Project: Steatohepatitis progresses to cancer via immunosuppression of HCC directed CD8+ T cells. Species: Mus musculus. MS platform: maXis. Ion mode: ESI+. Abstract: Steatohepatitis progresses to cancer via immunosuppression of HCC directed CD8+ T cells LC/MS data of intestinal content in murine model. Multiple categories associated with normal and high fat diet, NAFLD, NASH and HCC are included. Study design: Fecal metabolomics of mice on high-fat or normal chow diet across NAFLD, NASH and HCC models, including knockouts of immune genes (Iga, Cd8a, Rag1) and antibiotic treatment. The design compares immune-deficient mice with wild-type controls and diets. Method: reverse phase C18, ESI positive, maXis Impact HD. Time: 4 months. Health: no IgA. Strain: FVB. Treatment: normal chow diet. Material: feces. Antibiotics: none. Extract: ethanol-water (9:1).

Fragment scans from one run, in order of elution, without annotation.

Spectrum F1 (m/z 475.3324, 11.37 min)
258.187 100
259.189 27
473.301 17
475.332 16
215.132 10
473.366 10
472.351 7
242.159 6
243.163 6
198.919 5
106.848 4
212.148 4
228.134 4
260.186 4

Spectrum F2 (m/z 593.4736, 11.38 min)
593.475 100
590.445 33
591.453 14
577.469 9
279.234 7
294.113 6
590.344 5
368.177 5
109.103 5
315.196 5
406.234 5
171.122 5
393.221 4
133.103 4

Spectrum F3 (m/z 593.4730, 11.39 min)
593.475 100
590.459 27
591.454 8
590.358 6
577.474 5
575.465 5
302.155 4
145.087 3
171.032 3
546.401 3
266.083 3
308.129 3
506.321 3
175.038 2

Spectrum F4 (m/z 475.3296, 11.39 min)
258.185 100
473.301 32
228.136 11
259.187 8
473.363 5
473.432 4
188.106 4
250.051 4
458.298 4
217.043 4
242.164 3
446.328 3
171.017 3
210.184 3

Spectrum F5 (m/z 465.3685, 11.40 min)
465.368 100
463.355 52
436.353 6
150.132 4
349.255 4
400.232 3
462.403 3
463.238 3
225.112 3
199.036 3
402.238 3
402.388 3
435.378 3
261.113 3

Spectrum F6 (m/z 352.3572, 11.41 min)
352.357 100
198.186 11
83.087 10
114.086 8
156.138 7
184.169 7
307.188 7
247.244 7
286.122 7
122.104 7
282.285 7
228.855 6
290.141 6
297.305 6

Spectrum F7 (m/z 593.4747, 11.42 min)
593.473 100
590.455 11
321.243 6
591.462 6
590.402 3
577.484 2
322.247 2
295.224 2
591.361 2
591.316 1
355.072 1
316.200 1
356.069 1
590.332 1

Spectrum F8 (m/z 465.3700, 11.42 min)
465.371 100
463.355 27
463.320 15
435.365 4
382.225 2
413.746 2
417.259 2
137.142 2
219.063 2
457.460 2
222.109 2
386.349 2
207.177 2
109.100 2

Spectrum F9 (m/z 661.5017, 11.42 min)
661.501 100
659.493 5
658.467 3
659.436 3
335.217 1
607.391 1
654.941 1
256.093 1
177.085 1
605.410 1
482.331 1
135.116 1
295.223 1
658.388 1

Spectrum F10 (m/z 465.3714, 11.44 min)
465.370 100
463.358 16
435.364 2
405.393 1
175.104 1
377.190 1
85.030 1
107.076 1
446.296 1
99.117 1
192.183 1
265.004 1
433.353 1
162.129 1

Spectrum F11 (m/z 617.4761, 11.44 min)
617.475 100
615.460 36
604.473 25
279.229 14
217.150 11
337.240 11
232.134 10
124.999 9
334.247 9
158.095 8
614.420 8
134.062 7
561.458 7
605.475 7

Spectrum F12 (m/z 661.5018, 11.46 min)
661.501 100
659.490 2
658.468 1
659.551 1
659.433 1
658.521 1
107.083 1
586.452 1

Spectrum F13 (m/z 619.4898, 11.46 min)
619.487 100
617.479 100
617.412 22
604.465 19
481.439 15
616.457 14
616.526 13
591.465 10
337.240 9
574.431 9
561.291 9
585.740 8
119.087 8
592.974 7

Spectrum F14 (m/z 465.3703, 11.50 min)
465.370 100
463.355 22
435.376 4
463.310 4
93.074 3
261.195 3
346.928 2
155.008 2
410.211 2
436.367 2
148.112 2
253.142 2
179.180 2
190.124 2

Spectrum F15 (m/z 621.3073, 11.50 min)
621.305 100
619.491 24
561.289 12
461.236 11
618.477 10
604.480 7
562.296 7
619.411 6
460.226 5
593.283 5
202.120 5
533.243 5
459.221 5
447.213 4

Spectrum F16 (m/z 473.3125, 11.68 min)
473.319 100
471.352 49
361.191 28
471.319 26
256.170 23
216.139 17
362.201 15
418.268 14
153.164 12
396.080 12
286.829 11
470.433 10
210.182 9
246.099 9

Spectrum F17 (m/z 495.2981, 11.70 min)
495.296 100
493.336 16
451.346 15
302.829 10
460.517 9
466.345 7
184.076 7
159.080 7
325.279 7
159.110 7
147.050 6
306.180 6
403.360 6
469.373 6

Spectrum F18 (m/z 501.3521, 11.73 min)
501.356 100
148.012 19
499.355 12
166.024 10
484.059 5
147.995 5
485.386 5
186.124 5
498.382 4
417.372 4
275.117 4
291.194 4
292.262 4
498.334 4

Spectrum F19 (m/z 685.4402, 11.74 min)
683.497 100
643.287 88
682.619 70
683.429 69
233.173 56
646.727 48
682.469 47
379.279 46
339.174 43
361.236 42
403.908 42
670.238 42
347.266 39
185.098 38

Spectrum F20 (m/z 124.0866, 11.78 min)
124.086 100
124.039 20
123.090 19
123.419 3

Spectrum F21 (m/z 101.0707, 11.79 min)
101.070 100
98.005 19

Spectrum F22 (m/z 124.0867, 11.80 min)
124.088 100
108.081 4

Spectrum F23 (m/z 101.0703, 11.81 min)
101.070 100
89.018 5

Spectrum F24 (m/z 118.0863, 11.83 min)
118.087 100
117.076 10
118.119 10
116.972 5

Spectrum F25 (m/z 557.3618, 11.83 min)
557.364 100
420.223 27
489.300 12
419.223 12
149.134 8
365.185 7
487.291 7
298.005 7
239.134 6
282.084 6
269.075 6
554.415 6
173.074 6
519.304 6

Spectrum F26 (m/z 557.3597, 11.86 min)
557.357 100
419.220 39
420.221 24
555.195 11
351.161 10
539.353 10
277.219 10
349.175 9
269.232 9
377.174 8
333.141 8
554.377 8
335.127 8
177.169 7

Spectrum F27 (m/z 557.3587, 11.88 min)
557.363 100
421.230 9
419.230 8
351.152 8
555.408 8
420.231 8
372.128 7
297.099 6
542.494 6
309.102 6
339.155 6
277.207 6
300.196 6
255.107 5

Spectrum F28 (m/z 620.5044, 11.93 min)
620.501 100
617.476 67
604.477 47
618.479 43
605.476 23
202.123 16
576.434 8
295.241 7
188.101 7
319.221 7
347.263 5
367.701 5
601.465 5
95.084 4

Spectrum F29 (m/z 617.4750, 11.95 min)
617.474 100
615.468 28
605.477 23
604.469 21
319.223 12
347.256 8
615.401 6
614.449 5
202.127 4
504.334 4
614.408 4
615.585 4
205.109 3
561.458 3

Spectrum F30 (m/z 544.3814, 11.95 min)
216.137 100
201.116 49
544.379 13
541.552 11
173.082 10
217.143 8
202.122 6
501.352 6
302.299 5
401.688 4
539.995 4
189.107 4
85.063 4
285.237 4

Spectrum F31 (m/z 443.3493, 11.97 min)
443.348 100
139.080 12
409.360 10
245.189 8
425.383 7
146.043 6
441.290 6
121.099 6
209.190 6
334.801 6
415.212 6
302.261 5
193.196 5
247.209 5

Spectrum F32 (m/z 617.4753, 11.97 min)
617.477 100
615.466 29
604.471 24
615.505 15
605.468 12
606.471 10
202.121 10
614.487 8
188.107 7
279.232 7
576.444 7
561.456 6
583.907 5
335.217 5

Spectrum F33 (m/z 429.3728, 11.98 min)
429.376 100
427.311 94
314.297 17
427.362 16
367.678 14
147.119 13
133.102 13
145.101 12
411.359 12
83.087 11
215.183 11
240.181 11
389.216 10
407.683 10

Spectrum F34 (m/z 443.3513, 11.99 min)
443.347 100
441.313 21
198.256 12
411.379 10
97.103 10
240.033 9
83.085 9
421.316 9
205.084 8
250.867 8
353.110 8
85.068 8
364.720 8
427.340 8

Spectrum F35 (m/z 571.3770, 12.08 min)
571.376 100
569.403 11
459.257 6
568.439 6
171.113 5
349.139 5
476.360 5
569.569 5
434.242 5
568.414 5
505.423 5
365.177 5
489.301 5
202.116 4

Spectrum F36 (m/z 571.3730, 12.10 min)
571.379 100
433.237 30
434.243 13
569.434 13
298.123 9
363.193 8
235.152 7
432.233 7
503.323 7
568.571 7
568.491 6
313.150 5
349.139 5
391.186 5

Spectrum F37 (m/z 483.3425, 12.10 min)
483.343 100
468.319 16
217.046 11
175.993 7
247.056 7
313.268 7
438.376 6
357.220 6
437.353 6
438.329 6
195.118 6
425.280 6
346.978 5
231.945 5

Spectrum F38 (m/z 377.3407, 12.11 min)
377.344 100
120.091 9
160.899 9
132.969 7
192.031 6
201.045 6
322.246 6
332.261 5
223.122 5
230.049 5
211.098 5
293.232 4
292.896 4
293.140 4

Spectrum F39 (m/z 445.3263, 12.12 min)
445.327 100
443.346 36
216.140 17
427.342 12
235.158 12
81.036 11
179.071 11
399.294 11
141.156 10
165.086 10
442.328 10
425.381 10
271.098 9
409.323 9

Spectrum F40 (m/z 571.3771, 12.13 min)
571.376 100
434.241 23
433.235 16
569.447 10
503.315 10
365.171 8
175.113 7
313.137 7
379.185 7
366.179 7
225.045 5
569.597 5
351.154 5
95.065 5

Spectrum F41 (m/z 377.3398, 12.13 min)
377.344 100
365.652 16
89.060 14
227.942 14
165.001 14
359.188 14
198.190 14
106.070 13
325.722 13
361.188 12
111.043 12
156.140 12
194.127 12
253.157 10

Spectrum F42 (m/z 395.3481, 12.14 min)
395.350 100
393.305 17
135.118 16
258.020 10
295.208 10
348.254 10
393.375 9
172.116 9
355.383 8
393.258 8
285.104 8
375.183 7
251.126 7
352.311 7

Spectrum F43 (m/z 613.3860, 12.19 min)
613.385 100
611.536 14
611.446 7
571.384 6
116.069 5
423.370 4
537.687 3
357.319 3
446.248 3
555.810 3
306.288 3
294.250 3
469.357 3
611.336 3

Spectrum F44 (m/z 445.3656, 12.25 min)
445.370 100
307.298 34
97.099 27
428.351 25
399.365 17
121.103 16
176.147 15
217.120 15
289.283 14
427.351 14
269.233 13
165.052 13
221.109 13
177.096 12

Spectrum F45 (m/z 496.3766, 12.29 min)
216.137 100
201.115 30
496.378 21
494.365 11
217.141 10
494.568 6
202.124 5
125.058 5
188.108 5
173.081 4
153.054 4
453.325 4
172.082 4
212.104 3

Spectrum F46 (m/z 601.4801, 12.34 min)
601.475 100
599.462 92
598.451 26
516.348 13
323.155 12
321.242 11
324.151 11
319.234 8
320.225 8
404.216 8
417.379 6
253.221 6
348.160 5
446.287 5

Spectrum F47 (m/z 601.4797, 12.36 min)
601.480 100
599.461 45
598.449 7
404.230 7
432.259 6
545.385 6
322.141 5
348.160 5
324.200 4
587.439 4
226.952 4
474.302 4
517.362 4
259.118 3

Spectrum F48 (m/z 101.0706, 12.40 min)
101.070 100
98.006 6

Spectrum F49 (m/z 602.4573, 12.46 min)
602.457 100
600.467 21
599.456 19
334.149 11
599.505 11
323.168 10
516.355 10
348.161 8
173.083 7
376.192 7
321.142 7
530.358 6
108.094 6
503.325 6

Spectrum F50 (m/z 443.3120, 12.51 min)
443.309 100
441.333 23
104.992 15
423.386 8
231.216 7
428.377 6
201.153 6
427.206 6
229.993 6
383.290 6
175.045 5
278.100 5
139.067 5
83.079 5

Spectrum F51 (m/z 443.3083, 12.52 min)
443.310 100
104.992 26
441.329 17
441.296 11
354.214 7
105.064 6
383.279 5
384.981 5
176.040 5
345.245 5
149.135 4
201.115 4
205.196 4
139.071 4

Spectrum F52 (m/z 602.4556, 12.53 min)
602.457 100
599.463 45
600.458 22
292.064 10
203.065 7
469.325 7
572.228 6
106.063 6
137.116 6
322.138 6
348.194 6
600.393 6
587.509 5
591.424 5

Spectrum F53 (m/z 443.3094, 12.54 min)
443.307 100
441.327 32
104.991 20
362.283 10
290.295 9
108.087 8
101.069 8
383.312 8
157.126 8
350.715 8
137.097 7
203.066 7
148.121 7
167.062 7

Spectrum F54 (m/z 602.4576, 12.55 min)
602.450 100
599.459 34
600.468 12
404.221 9
587.492 8
600.498 8
574.400 7
322.143 7
509.831 7
513.371 7
544.361 6
565.461 6
121.102 6
403.353 6

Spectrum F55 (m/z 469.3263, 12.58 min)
469.327 100
104.992 21
165.096 7
467.536 6
466.523 6
161.057 6
289.148 6
154.938 6
162.903 6
445.975 5
234.155 5
284.813 4
467.394 4
258.179 4

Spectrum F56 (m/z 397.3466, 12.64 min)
397.350 100
109.064 14
275.242 12
125.132 11
197.231 11
301.258 10
119.061 10
123.078 9
274.224 8
284.965 8
135.110 8
297.255 8
349.191 8
369.219 8

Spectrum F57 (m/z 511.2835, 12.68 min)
142.939 100
511.285 34
142.901 13
471.806 11
509.324 11
136.120 10
509.427 10
125.020 9
340.231 9
481.326 8
125.121 7
147.111 7
263.168 7
495.436 6

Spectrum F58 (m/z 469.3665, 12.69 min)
216.140 100
469.363 96
466.531 44
201.112 34
239.238 16
188.103 14
455.322 13
403.302 12
302.013 11
467.338 11
467.804 11
104.995 10
235.152 10
467.483 9

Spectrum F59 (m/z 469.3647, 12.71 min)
469.365 100
216.139 97
201.115 29
467.531 12
188.110 9
202.120 9
173.084 9
233.145 8
177.056 6
313.882 6
215.247 6
217.143 6
466.530 5
424.326 5

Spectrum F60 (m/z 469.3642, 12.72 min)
469.362 100
216.138 67
201.113 26
217.138 13
466.372 10
466.538 7
201.088 5
467.550 5
187.101 5
388.362 4
467.442 4
172.071 3
234.160 3
315.156 3

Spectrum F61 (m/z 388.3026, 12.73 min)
106.064 100
107.071 14
388.303 11
106.035 6
263.249 5
90.977 5
252.870 5
353.832 5
303.160 4
297.113 4
363.800 4
386.238 4
250.897 3

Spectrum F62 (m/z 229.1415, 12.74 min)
229.139 100
156.062 12
186.987 12
90.977 10
119.966 10
174.092 10
145.953 9
200.109 7
204.099 5

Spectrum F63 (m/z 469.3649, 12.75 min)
469.364 100
216.139 28
201.115 17
466.533 12
217.137 12
202.117 7
167.016 5
273.190 5
254.989 5
313.293 5
205.023 5
207.102 5
467.539 5
234.146 5

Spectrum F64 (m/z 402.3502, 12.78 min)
402.349 100
137.059 29
177.092 13
138.066 7
85.101 7
136.054 6
400.335 5
150.066 4
360.230 4
176.144 4
338.177 4
179.101 3
359.283 3
386.208 3

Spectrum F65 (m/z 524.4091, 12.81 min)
524.409 100
202.124 22
300.232 12
83.087 9
493.554 8
172.918 8
189.113 8
372.255 8
381.262 8
230.156 8
260.010 7
522.412 7
282.208 7
426.325 7

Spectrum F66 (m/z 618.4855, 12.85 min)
618.485 100
602.459 12
604.472 11
615.525 10
615.484 8
616.506 8
615.590 7
202.127 6
600.436 6
603.427 6
616.455 5
350.177 5
603.468 5
341.205 4

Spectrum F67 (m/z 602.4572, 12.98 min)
602.454 100
600.474 13
322.143 11
599.464 10
323.150 6
293.137 5
321.134 4
517.359 4
404.223 4
530.360 3
186.124 3
446.262 3
590.439 3
279.226 3

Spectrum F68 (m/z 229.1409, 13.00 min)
229.143 100
176.112 14
217.112 7
212.130 7
184.888 5
185.992 4
186.100 4
119.980 4

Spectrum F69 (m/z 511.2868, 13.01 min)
142.939 100
264.270 31
493.480 11
492.477 9
254.250 9
204.089 8
144.935 7
468.412 7
465.284 6
509.406 6
142.033 6
186.015 6
282.285 6
465.422 6

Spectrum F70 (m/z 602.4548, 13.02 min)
602.457 100
322.142 22
321.135 21
516.344 13
599.470 10
572.407 8
376.193 7
600.464 6
433.257 6
293.143 6
502.334 6
503.336 5
348.157 5
544.383 5

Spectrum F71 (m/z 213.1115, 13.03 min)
213.112 100
130.083 7
195.136 6
179.857 4

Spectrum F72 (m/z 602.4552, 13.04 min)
602.459 100
322.144 19
321.136 13
293.144 11
516.352 9
503.334 7
530.378 7
446.261 7
587.431 7
599.466 6
572.413 6
600.468 6
294.147 6
310.141 5

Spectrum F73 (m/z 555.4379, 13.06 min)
555.437 100
142.938 15
538.510 9
536.501 9
276.135 8
511.283 5
187.078 5
266.287 5
188.084 5
270.279 5
539.523 4
512.292 4
144.935 4
264.268 4

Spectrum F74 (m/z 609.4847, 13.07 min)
329.243 100
609.487 96
607.463 42
606.473 20
129.094 15
195.142 13
192.184 13
336.342 12
606.393 12
247.931 11
476.307 11
468.164 11
607.598 11
160.077 11

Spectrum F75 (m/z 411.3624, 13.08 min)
411.357 100
109.065 13
409.349 8
194.992 7
295.248 7
282.182 7
83.051 7
83.082 6
185.138 6
161.127 6
137.128 6
330.353 6
95.081 5
273.214 5

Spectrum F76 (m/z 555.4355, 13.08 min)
555.438 100
142.937 24
511.279 18
536.500 11
276.133 11
537.511 7
254.291 6
529.307 6
223.144 5
512.275 5
121.101 5
538.539 4
270.248 4
224.148 3

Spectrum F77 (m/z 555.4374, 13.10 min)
555.437 100
142.938 24
276.136 21
538.518 13
536.503 12
511.271 12
520.499 9
539.503 7
254.288 7
512.282 7
537.498 6
267.229 6
187.076 6
553.434 6

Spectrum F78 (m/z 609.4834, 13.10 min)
609.488 100
329.247 79
607.478 23
330.251 20
303.230 17
282.307 16
606.466 12
192.024 11
186.122 10
607.396 10
331.250 10
226.149 9
117.086 9
591.477 9

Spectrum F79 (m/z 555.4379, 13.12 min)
555.433 100
538.523 41
511.283 31
254.243 19
284.292 19
142.937 19
266.284 13
536.492 13
302.305 11
282.278 8
267.175 8
270.281 7
373.112 7
218.086 7

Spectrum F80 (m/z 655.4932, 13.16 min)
655.490 100
319.220 17
395.292 12
308.262 11
376.265 10
653.520 9
550.483 9
652.763 8
652.536 8
637.516 8
653.434 8
363.249 8
375.255 8
326.264 7

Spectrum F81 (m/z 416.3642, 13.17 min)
416.367 100
151.075 69
191.108 16
150.069 11
205.124 6
192.109 5
152.079 5
206.135 5
374.311 4
161.124 4
414.289 4
245.008 3
277.217 3
303.229 3

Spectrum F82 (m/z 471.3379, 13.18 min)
471.339 100
104.993 30
411.317 22
119.008 9
468.789 8
174.092 8
468.332 8
374.243 7
423.981 7
234.143 6
375.109 6
222.056 6
167.065 5
469.292 5

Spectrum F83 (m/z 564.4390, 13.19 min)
564.442 100
562.443 42
548.409 40
549.410 10
202.121 9
438.348 8
520.381 8
561.481 5
188.107 5
175.985 4
561.417 4
203.126 3
201.121 3
550.427 3

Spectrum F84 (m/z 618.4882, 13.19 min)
616.468 100
618.484 92
216.137 41
217.151 31
202.123 28
201.117 23
615.539 14
337.172 13
186.090 12
615.584 11
615.504 10
203.124 7
604.471 7
187.100 7

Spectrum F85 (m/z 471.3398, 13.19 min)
471.338 100
104.991 11
119.007 7
411.329 4
469.251 4
333.205 4
275.127 3
464.860 3
468.806 3
251.091 3
461.317 3
184.075 3
469.414 3
229.236 2

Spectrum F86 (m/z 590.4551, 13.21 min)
590.456 100
574.425 38
202.124 15
575.429 12
546.389 9
195.064 8
587.552 7
576.433 6
177.054 5
217.150 5
384.183 4
588.425 4
137.107 4
336.164 3

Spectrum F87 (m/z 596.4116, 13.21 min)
596.414 100
204.105 55
195.062 36
593.493 29
594.492 28
323.149 26
593.657 20
512.321 18
334.146 15
233.175 13
349.162 12
177.052 12
322.146 12
204.073 12

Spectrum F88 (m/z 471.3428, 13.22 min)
471.340 100
104.991 18
469.366 7
173.028 6
198.041 5
115.964 4
141.078 4
150.979 4
220.136 4
281.982 3
469.460 3
164.073 3
259.133 3
307.148 2

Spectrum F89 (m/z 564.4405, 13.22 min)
564.440 100
548.408 29
562.444 18
549.410 11
202.124 10
561.491 9
544.509 7
561.419 6
199.004 5
550.529 5
216.137 5
174.094 5
283.288 4
546.387 4

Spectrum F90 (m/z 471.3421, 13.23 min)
471.343 100
104.991 17
469.274 16
468.407 11
326.147 10
469.750 8
363.117 6
411.318 6
431.404 5
469.327 5
411.361 5

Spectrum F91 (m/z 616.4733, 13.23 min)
616.473 100
216.138 23
201.117 17
362.176 17
217.144 12
204.101 9
187.096 9
337.171 9
614.461 9
418.236 7
558.408 7
602.463 7
446.273 6
614.519 6
